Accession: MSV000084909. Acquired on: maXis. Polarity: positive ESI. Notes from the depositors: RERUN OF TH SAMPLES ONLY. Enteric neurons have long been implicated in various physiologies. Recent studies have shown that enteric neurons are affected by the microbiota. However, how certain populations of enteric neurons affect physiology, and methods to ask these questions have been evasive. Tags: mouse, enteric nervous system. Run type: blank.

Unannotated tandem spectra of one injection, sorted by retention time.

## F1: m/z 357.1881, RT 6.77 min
357.1883, 30
329.1882, 3
328.1813, 21
327.1767, 100
297.1686, 4
224.9374, 3
185.1557, 3
165.1223, 3
125.1300, 3
83.0851, 3

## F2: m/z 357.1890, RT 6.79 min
357.1896, 31
328.1788, 17
327.1784, 100
224.9406, 6
185.1520, 24
181.0864, 8
157.0155, 5
95.0860, 6
83.0860, 11
81.0693, 5
69.0697, 7

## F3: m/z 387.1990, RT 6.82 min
387.1997, 46
358.1919, 5
357.1882, 19
329.1800, 3
328.1819, 16
327.2546, 2
327.1772, 100
294.8942, 2
215.0518, 3
185.1535, 11
155.1433, 8
143.1435, 3
125.1308, 5
123.1180, 4
83.0853, 5
69.0695, 3

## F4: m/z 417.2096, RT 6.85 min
417.2085, 95
388.2045, 10
387.1992, 33
358.2003, 4
357.1903, 32
328.1809, 14
327.1765, 100
313.2058, 5
245.0627, 12
215.0490, 7
185.1529, 14
165.1255, 4
99.0796, 3

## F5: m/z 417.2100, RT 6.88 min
417.2101, 64
388.1980, 14
387.1978, 70
387.1472, 4
357.1869, 26
328.1803, 25
327.1783, 100
297.1790, 4
245.0673, 6
215.0527, 7
185.1515, 20
185.0401, 5
155.1456, 7
125.0187, 4
83.0839, 8

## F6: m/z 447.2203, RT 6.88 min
447.2191, 100
418.2137, 5
417.2074, 41
387.2001, 17
373.0452, 7
357.1881, 15
328.1807, 16
327.1772, 87
297.1693, 12
246.0668, 8
245.0617, 18
215.0465, 6
185.1520, 8
185.0430, 8
160.9602, 6

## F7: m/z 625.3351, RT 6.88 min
625.3300, 2
623.0320, 26
622.0282, 100
558.0160, 4
541.0116, 2
540.0070, 10
477.9898, 4
413.9783, 2
393.9712, 3

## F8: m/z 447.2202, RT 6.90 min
447.2213, 82
418.2107, 13
417.2081, 71
388.2040, 9
387.2021, 41
375.6684, 4
359.2466, 5
358.1960, 5
357.1887, 12
329.1750, 7
328.1817, 20
327.1779, 100
327.1330, 5
275.0769, 5
245.0614, 12
215.0510, 12
204.9218, 5
201.0359, 5
185.1523, 12
185.0419, 6
155.1420, 5
83.0841, 9

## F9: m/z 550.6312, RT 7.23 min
550.6296, 100
298.3466, 4

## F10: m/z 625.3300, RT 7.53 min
625.3340, 15
623.3209, 4
623.0314, 27
622.0294, 100
597.3411, 3
558.0156, 4
541.0089, 3
540.0081, 11
477.9885, 5
455.9887, 2
413.9766, 3
393.9714, 4

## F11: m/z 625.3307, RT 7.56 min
625.3348, 10
623.3184, 2
623.0315, 25
622.0289, 100
597.3400, 3
558.0156, 4
541.0139, 2
540.0059, 13
477.9891, 6
475.9943, 3

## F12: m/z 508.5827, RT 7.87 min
508.5809, 100
506.5706, 21

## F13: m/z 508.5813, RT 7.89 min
508.5803, 100
506.5644, 15

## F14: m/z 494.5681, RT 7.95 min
494.5665, 100
377.5718, 7
123.0823, 5

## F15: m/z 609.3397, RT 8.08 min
609.3408, 100
607.3245, 3
200.9486, 1
80.9471, 1

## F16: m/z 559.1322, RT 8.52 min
559.1302, 100
301.2062, 3
283.2628, 3

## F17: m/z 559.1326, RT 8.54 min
559.1307, 100
301.0653, 2
226.9506, 2
80.9469, 3

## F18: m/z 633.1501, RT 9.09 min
633.1498, 100
373.0953, 2
358.0640, 1
357.0689, 3
355.0687, 2
301.0585, 3
299.0608, 2
225.0647, 2
223.0628, 3
184.8896, 2

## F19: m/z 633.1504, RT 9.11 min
633.1499, 100
631.4786, 1
373.1891, 1
373.1014, 1
361.0233, 1
358.0684, 2
357.0681, 4
356.0702, 2
355.0764, 2
301.0649, 1
300.0578, 1
299.0636, 2
286.0081, 2
285.0076, 1
284.8191, 1
225.0591, 1
223.0642, 2

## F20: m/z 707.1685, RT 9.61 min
707.1677, 100
432.0844, 1
431.0865, 2
430.0849, 1
373.0999, 2
372.1005, 1
371.1005, 2
361.0335, 2
360.0274, 1
359.0263, 1
358.0679, 3
357.0648, 5
356.0696, 3
355.0772, 4
301.0615, 2
299.0573, 2
285.0037, 1
283.0459, 1
282.0534, 1
281.0504, 1
224.0653, 2
223.0643, 3

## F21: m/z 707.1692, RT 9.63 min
707.1698, 100
691.5995, 2
379.3165, 2
373.1029, 2
361.0235, 3
360.0358, 2
359.0274, 2
358.0682, 2
357.0656, 5
356.0659, 3
355.0703, 2
301.0620, 2
299.0666, 5
224.0665, 2
223.0641, 3
73.0467, 2

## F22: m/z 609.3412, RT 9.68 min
609.3383, 100
607.3254, 7
606.4208, 1
355.0605, 1
267.1180, 1
184.8900, 1

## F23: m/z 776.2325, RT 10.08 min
445.1189, 9
431.0906, 10
430.0860, 7
429.0883, 27
372.1034, 9
371.1006, 33
361.0222, 9
360.0291, 12
359.0275, 35
357.0669, 19
356.0715, 36
355.0700, 100
341.0194, 15
301.0595, 7
300.0609, 8
299.0615, 42
297.0822, 11
285.0114, 19
281.0504, 14
225.0470, 10
223.0633, 33
167.0561, 10

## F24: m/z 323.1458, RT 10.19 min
323.1442, 94
321.1623, 73
321.1361, 50
284.3307, 71
282.3208, 39
265.1038, 63
238.8819, 63
233.8978, 100
228.8921, 56
220.8709, 46
215.8906, 52
210.8833, 97
123.0811, 48
115.9626, 71
109.1020, 48
107.0850, 46

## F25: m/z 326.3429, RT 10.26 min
326.3416, 100
324.3243, 3
282.3171, 4
263.8872, 3
261.8947, 7
245.8773, 3
243.8861, 6
238.8772, 5
235.8947, 7
233.9008, 9
228.8966, 6
220.8680, 7
218.8912, 3
215.8892, 13
194.8651, 4
184.8873, 3
133.9720, 3
133.1038, 3
117.9581, 4
97.0634, 3

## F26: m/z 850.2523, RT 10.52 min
445.1201, 12
431.0862, 6
430.0889, 12
429.0880, 21
373.0942, 7
372.1015, 11
371.1010, 38
360.0290, 10
359.0292, 26
358.0687, 5
357.0691, 20
356.0709, 39
355.0702, 100
341.0165, 9
300.0644, 9
299.0624, 31
297.0821, 10
285.0099, 12
281.0533, 11
225.0464, 6
223.0639, 22
167.0559, 7

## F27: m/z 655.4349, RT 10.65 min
655.4326, 100
653.3515, 2
478.3001, 3
463.2896, 2
462.3022, 2
461.2990, 26
460.2952, 75
446.2754, 8
445.2718, 18
417.2397, 4
295.1131, 2
255.1373, 2
193.0803, 2

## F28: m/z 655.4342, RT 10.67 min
655.4315, 100
653.3853, 4
653.3081, 4
478.3104, 6
462.3015, 3
461.2953, 25
460.2951, 86
446.2805, 5
445.2711, 20
443.2820, 3
417.2118, 3
365.1894, 3
267.1198, 3
255.1353, 4
253.1057, 5
250.1758, 3
235.1219, 3
228.1503, 5
191.0682, 3
127.0739, 3

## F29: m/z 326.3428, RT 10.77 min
326.3421, 100
285.3289, 6
284.3252, 4
263.8900, 6
261.8968, 7
253.9045, 4
251.9072, 6
245.8798, 5
243.8869, 8
238.8793, 6
233.9015, 19
230.8796, 5
228.8947, 6
222.8619, 5
217.8848, 5
215.8907, 10
202.8714, 7
183.0629, 4
123.0827, 5
117.9573, 4
116.9725, 5
115.9652, 6

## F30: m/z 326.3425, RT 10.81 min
326.3425, 100
285.3346, 5
284.3253, 7
261.8946, 8
256.8887, 10
251.9097, 10
243.8831, 8
238.8793, 9
235.8908, 7
233.8983, 11
230.8638, 5
220.8658, 5
215.8887, 10
192.8698, 7
179.1067, 4
133.9752, 4
123.0766, 3
118.9633, 3
116.9719, 7
115.9634, 8
97.1006, 4
74.0608, 6

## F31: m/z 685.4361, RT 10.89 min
685.4346, 100
683.4202, 4
407.3012, 10
323.1066, 4
311.1531, 4
223.0985, 4

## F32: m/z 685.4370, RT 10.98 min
685.4352, 100
683.5744, 4
683.4553, 3
408.3026, 4
407.2987, 5
223.0952, 4
197.0772, 5
153.0025, 4
123.0426, 5

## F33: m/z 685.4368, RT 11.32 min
685.4363, 100
171.0136, 1

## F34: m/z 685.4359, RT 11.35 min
685.4359, 100

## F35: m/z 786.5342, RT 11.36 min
665.4609, 4
664.4563, 16
663.4543, 33
610.3459, 2
609.3922, 3
609.3345, 3
608.3961, 14
607.3913, 37
553.3345, 3
552.3311, 13
551.3293, 39
496.2655, 7
495.2654, 25
440.2089, 2
439.2047, 3
125.0887, 8
124.0868, 100
122.0961, 12

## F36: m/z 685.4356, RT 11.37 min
685.4356, 100

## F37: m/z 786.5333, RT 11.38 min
665.4615, 5
664.4555, 19
663.4552, 36
609.3963, 3
609.3367, 3
608.3926, 20
607.3908, 44
553.3345, 2
552.3330, 14
551.3304, 35
497.2697, 2
496.2673, 7
495.2659, 25
439.2049, 4
125.0897, 7
124.0867, 100
123.0979, 3
122.0960, 15

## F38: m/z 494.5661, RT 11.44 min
494.5656, 100
426.7986, 2
242.2824, 2
223.0947, 2
209.0781, 5
197.0860, 2
181.0824, 4
179.1046, 2
179.0693, 2
175.0369, 2
132.9870, 2
123.0404, 2
80.9461, 2

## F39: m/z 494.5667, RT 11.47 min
494.5652, 100
439.2305, 2
437.1915, 2
433.2567, 2
323.1476, 2
269.0951, 2
267.1258, 2
263.1248, 2
253.1082, 2
251.0966, 2
197.0748, 2
195.0949, 2
189.0520, 2
80.9461, 3

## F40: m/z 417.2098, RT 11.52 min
417.2097, 100
415.2834, 7
388.2089, 6
387.1976, 48
361.2066, 8
357.2363, 8
357.1883, 11
328.1877, 14
327.1776, 98
297.1635, 8
291.1544, 6
269.0779, 5
215.0517, 13
209.0792, 6
185.1526, 21
155.1443, 6
123.1147, 7
82.9450, 7
80.9472, 9

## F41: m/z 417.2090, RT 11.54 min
417.2082, 85
388.2029, 14
387.1970, 32
363.1832, 6
360.2190, 6
359.2206, 9
357.1889, 22
328.1867, 16
327.1775, 100
245.1208, 7
184.9765, 7
132.9860, 11
123.0792, 6
83.0849, 6

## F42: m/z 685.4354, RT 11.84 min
685.4358, 100
683.6307, 3
683.3767, 2
624.3574, 1
407.3002, 4
389.2929, 1
355.0711, 1
293.1401, 2
285.1343, 2
223.0890, 1
206.8924, 1
196.8642, 3
181.0834, 2
173.0128, 1
171.0171, 2
153.0037, 1
147.0030, 1
137.0572, 1
90.9771, 1
80.9468, 2

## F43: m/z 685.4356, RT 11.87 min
685.4373, 100
683.6423, 2
683.5344, 2
683.4347, 2
439.1779, 1
407.3001, 2
324.1415, 1
309.1747, 2
253.1036, 1
216.9159, 1
209.0791, 3
195.0997, 2
171.0132, 2
153.0522, 1
153.0095, 2
137.0104, 1
107.9663, 2
80.9506, 1

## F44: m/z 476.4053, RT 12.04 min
476.4072, 100
474.3481, 10
473.3415, 10
447.2179, 19
418.2154, 4
417.2101, 21
387.1984, 11
363.1429, 4
357.1854, 5
327.1773, 37
275.0723, 4
245.0608, 4
215.0556, 4
185.0452, 6
80.9471, 10
